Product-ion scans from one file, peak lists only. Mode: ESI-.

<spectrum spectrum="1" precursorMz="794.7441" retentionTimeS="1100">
<x>70.0897 78.9589 96.9700 176.9355 182.0115 194.9465 216.9282 298.1556 442.8051 464.7935 499.4883 526.7476 544.7560 562.7645 580.7820 644.8109 680.3020</x>
<y>13 27 100 15 14 19 23 15 21 17 16 60 65 27 32 16 17</y>
</spectrum>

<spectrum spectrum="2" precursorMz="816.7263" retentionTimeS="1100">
<x>62.9356 96.9696 154.0169 198.9184 231.8293 341.4010 353.2737 375.8566 517.8545</x>
<y>17 100 19 27 22 23 22 23 20</y>
</spectrum>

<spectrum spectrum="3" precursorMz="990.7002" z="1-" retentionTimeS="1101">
<x>96.9696 176.9352 508.4846 571.2765 580.7711 598.7870 959.7300 976.6282</x>
<y>45 34 28 28 29 100 28 31</y>
</spectrum>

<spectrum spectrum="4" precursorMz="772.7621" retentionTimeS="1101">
<x>65.9480 78.9582 96.9695 103.8992 108.0344 176.9359 194.9467 198.9192 216.9284 318.8761 378.3941 424.7944 442.8061 460.8184 478.8285 522.7719 558.7921 576.8105 702.5674</x>
<y>9 9 54 9 9 43 50 10 11 14 10 50 100 73 60 12 10 19 12</y>
</spectrum>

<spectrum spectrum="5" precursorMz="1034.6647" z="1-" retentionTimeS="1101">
<x>78.1046 96.9694 105.0902 298.9826 334.0763 379.7578 385.8045 551.0045 633.2709 634.0092 668.6799 866.6612</x>
<y>53 100 69 74 75 61 68 74 80 72 91 76</y>
</spectrum>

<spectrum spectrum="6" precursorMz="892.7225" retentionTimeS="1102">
<x>96.8528 96.9697 176.9363 403.7838 406.3290 526.7416 532.3977 544.7538 562.7712 598.7903 823.6949</x>
<y>18 100 21 18 24 20 20 36 23 73 21</y>
</spectrum>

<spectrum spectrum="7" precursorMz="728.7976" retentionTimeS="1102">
<x>59.0009 72.9725 96.9695 191.1543 194.9469 256.0411 318.8765 336.8077 336.8899 342.0422 434.8622 521.6640</x>
<y>10 12 13 14 17 12 52 12 100 12 21 15</y>
</spectrum>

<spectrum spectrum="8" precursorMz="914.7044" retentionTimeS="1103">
<x>78.9586 95.9446 96.9696 194.9466 227.0552 566.7407 584.7502 585.5793 602.7551 717.6669</x>
<y>21 14 100 21 20 31 34 18 22 19</y>
</spectrum>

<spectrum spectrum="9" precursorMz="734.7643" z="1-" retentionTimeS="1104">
<x>78.9586 96.9698 142.8795 176.9355 194.9464 313.2820 540.8971</x>
<y>18 100 14 28 26 14 19</y>
</spectrum>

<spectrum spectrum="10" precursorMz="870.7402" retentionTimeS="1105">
<x>66.9505 72.9955 74.0321 96.9698 107.1226 194.9471 199.2152 241.9538 278.9085 442.8040 460.8176 478.8288 540.7803 576.8040 688.1832</x>
<y>16 19 19 23 18 41 17 20 21 45 28 100 23 44 22</y>
</spectrum>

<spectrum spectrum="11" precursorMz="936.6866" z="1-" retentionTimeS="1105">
<x>72.0021 83.9889 90.0606 96.9697 115.0330 207.1159 589.9944 650.6777 704.7111 740.7302</x>
<y>22 25 24 100 23 21 28 27 30 27</y>
</spectrum>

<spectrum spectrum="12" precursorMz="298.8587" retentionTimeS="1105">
<x>51.1357 52.9164 56.4781 78.2508 88.5846 90.2963 91.3239 96.2189 96.6039 100.6052 111.6079 183.7542 200.0635</x>
<y>27 29 28 28 32 32 100 34 47 32 33 42 35</y>
</spectrum>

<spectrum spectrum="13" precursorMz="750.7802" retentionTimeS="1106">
<x>65.9289 96.9695 111.9040 142.1504 156.9744 176.9361 194.9469 216.9287 223.1209 238.9025 318.8773 319.9825 337.3781 402.8134 420.8252 438.8346 456.8464 684.7226 689.2258 731.0006</x>
<y>5 33 7 6 6 9 15 14 7 7 13 6 7 14 42 40 100 8 7 8</y>
</spectrum>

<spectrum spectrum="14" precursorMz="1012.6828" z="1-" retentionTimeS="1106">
<x>78.9586 96.9699 139.0229 198.9183 430.5089 620.7731</x>
<y>90 100 84 83 76 90</y>
</spectrum>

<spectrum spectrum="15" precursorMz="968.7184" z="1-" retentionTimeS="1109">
<x>90.0775 176.9364 194.9458 224.8662 478.8272 573.0010 576.8064 800.8237</x>
<y>49 65 62 54 77 55 100 51</y>
</spectrum>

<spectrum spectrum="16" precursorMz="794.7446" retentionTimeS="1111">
<x>96.9696 176.9366 186.2341 198.9172 216.9293 348.7896 464.7881 526.7445 544.7556 609.8182</x>
<y>100 34 23 41 32 25 27 51 56 26</y>
</spectrum>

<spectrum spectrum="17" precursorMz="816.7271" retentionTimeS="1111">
<x>91.8681 96.9694 117.0990 205.2121 230.2088 424.7887 566.7404 750.5588</x>
<y>47 100 46 51 46 52 72 67</y>
</spectrum>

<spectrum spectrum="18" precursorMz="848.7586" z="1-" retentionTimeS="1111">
<x>192.9126 194.9463 327.3439 438.8347 456.8481 536.8893 646.5387 734.0500</x>
<y>27 86 26 44 100 22 25 25</y>
</spectrum>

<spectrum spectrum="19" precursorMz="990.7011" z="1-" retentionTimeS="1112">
<x>96.9698 146.9215 176.9366 195.0288 544.7579 598.7886 718.0258 783.4943</x>
<y>54 50 58 58 76 100 58 68</y>
</spectrum>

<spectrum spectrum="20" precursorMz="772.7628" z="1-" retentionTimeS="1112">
<x>78.9592 83.0564 96.9696 176.9361 194.9465 231.8436 318.8772 424.7933 431.9785 442.8109 460.8167 478.8276 558.7930 576.8090</x>
<y>13 11 58 16 28 12 14 23 12 100 82 48 15 16</y>
</spectrum>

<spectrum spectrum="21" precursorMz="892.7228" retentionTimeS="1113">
<x>67.8955 87.8817 96.9695 106.8864 161.9870 447.3156 544.7545 580.7703 598.7827</x>
<y>77 78 100 67 72 78 90 94 86</y>
</spectrum>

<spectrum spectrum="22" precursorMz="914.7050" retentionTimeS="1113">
<x>96.9694 104.8519 194.9452 216.9289 442.1412 442.2083 511.4934 622.4361 718.9802</x>
<y>100 24 28 32 29 27 32 28 27</y>
</spectrum>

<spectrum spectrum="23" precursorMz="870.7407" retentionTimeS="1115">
<x>80.1131 96.9699 340.9659 442.8099 478.8289 576.8073 864.9959</x>
<y>52 100 64 75 100 99 68</y>
</spectrum>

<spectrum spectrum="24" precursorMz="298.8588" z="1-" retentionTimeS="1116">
<x>59.9426 68.0139 145.9166 260.0672 298.8620</x>
<y>54 50 61 67 100</y>
</spectrum>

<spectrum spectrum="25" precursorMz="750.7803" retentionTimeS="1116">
<x>57.0645 90.9934 96.9695 164.9026 194.9468 216.9280 221.2350 318.8766 336.8862 420.8259 438.8358 456.8455 459.2298 612.3239</x>
<y>7 9 20 9 20 15 8 15 16 35 39 100 9 9</y>
</spectrum>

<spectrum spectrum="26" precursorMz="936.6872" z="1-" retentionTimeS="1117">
<x>78.9587 96.9695 190.9562 194.9440 325.9890 422.9473 458.4850 655.6158 668.6951</x>
<y>83 95 71 80 82 71 71 72 100</y>
</spectrum>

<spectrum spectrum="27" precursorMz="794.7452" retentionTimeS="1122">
<x>80.8705 96.9696 107.1479 134.9382 397.3098 442.4306 464.7880 562.7645</x>
<y>59 92 68 63 68 85 99 100</y>
</spectrum>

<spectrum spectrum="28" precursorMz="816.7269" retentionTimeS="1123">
<x>61.0061 73.9623 75.9803 146.9230 230.0854 246.1941 443.3901 715.1423 755.3165</x>
<y>70 76 83 82 96 83 96 100 98</y>
</spectrum>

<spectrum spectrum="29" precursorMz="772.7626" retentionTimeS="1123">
<x>64.0597 74.9297 96.9697 176.9367 269.3168 318.8770 347.9981 424.7940 442.8066 460.8179 478.8269</x>
<y>18 20 97 23 23 21 22 38 100 34 88</y>
</spectrum>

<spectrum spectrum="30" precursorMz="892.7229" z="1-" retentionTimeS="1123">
<x>91.9229 96.9700 103.1246 229.0789 258.2102 491.1603 526.7401 580.7770</x>
<y>57 69 66 69 53 72 100 86</y>
</spectrum>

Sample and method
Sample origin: Homo sapiens
MS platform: Thermo Q Exactive Orbitrap
Preparation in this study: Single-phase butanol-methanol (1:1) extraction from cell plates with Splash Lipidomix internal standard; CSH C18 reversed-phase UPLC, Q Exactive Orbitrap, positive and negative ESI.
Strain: LNCaP AI
Method: negative polarity, reversed-phase C18
Material: LNCaP AI cells
Extract: butanol-methanol (1:1)
Sample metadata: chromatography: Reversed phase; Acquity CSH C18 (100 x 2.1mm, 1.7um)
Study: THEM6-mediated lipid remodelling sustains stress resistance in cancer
